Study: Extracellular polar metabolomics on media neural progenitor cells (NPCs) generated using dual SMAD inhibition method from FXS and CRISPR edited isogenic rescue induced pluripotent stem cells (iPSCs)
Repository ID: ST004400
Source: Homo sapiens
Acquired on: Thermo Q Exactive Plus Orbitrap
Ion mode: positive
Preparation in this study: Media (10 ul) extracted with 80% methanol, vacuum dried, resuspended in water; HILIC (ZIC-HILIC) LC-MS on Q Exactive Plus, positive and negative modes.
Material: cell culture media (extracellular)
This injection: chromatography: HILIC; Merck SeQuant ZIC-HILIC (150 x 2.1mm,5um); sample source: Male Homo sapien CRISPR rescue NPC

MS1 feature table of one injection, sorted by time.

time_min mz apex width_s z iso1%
12.43 255.133 3.8e4 12 - -
12.43 117.139 3.7e4 12 - -
12.43 262.176 3.6e4 13 - -
12.46 282.202 1.7e5 136 - -
12.46 250.176 1.1e5 27 - -
12.46 358.217 8.6e4 16 - -
12.46 239.160 8.2e4 35 - -
12.46 147.130 6.4e4 13 - -
12.46 167.154 6.1e4 40 - -
12.46 176.139 5.9e4 98 - -
12.46 459.302 5.7e4 17 - -
12.46 148.060 5.5e4 10 - -
12.46 147.094 4.7e4 10 - -
12.46 235.080 4.6e4 20 - -
12.46 249.102 4.5e4 33 - -
12.46 339.167 4.5e4 13 - -
12.46 248.077 4.1e4 12 - -
12.48 169.094 4.2e5 14 - -
12.48 337.169 2.6e5 20 - -
12.48 112.076 2.1e5 25 - -
12.48 226.086 2.1e5 29 - -
12.48 312.212 2.1e5 139 - -
12.48 101.108 1.6e5 29 - -
12.48 247.106 1.2e5 33 - -
12.48 91.054 9.4e4 20 - -
12.48 231.181 8.7e4 63 - -
12.48 477.270 8.2e4 12 - -
12.48 293.218 6.5e4 14 - -
12.48 269.190 6.3e4 29 - -
12.48 147.068 4.9e4 43 - -
12.48 278.248 4.6e4 39 - -
12.48 192.080 4.3e4 12 - -
12.50 82.066 1.6e5 22 - -
12.50 294.202 1.5e5 91 - -
12.50 251.135 1.5e5 26 - -
12.50 220.133 6.7e4 140 - -
12.50 328.207 6.4e4 17 - -
12.50 195.134 5.9e4 32 - -
12.50 228.119 5.7e4 26 - -
12.50 89.060 4.9e4 69 - -
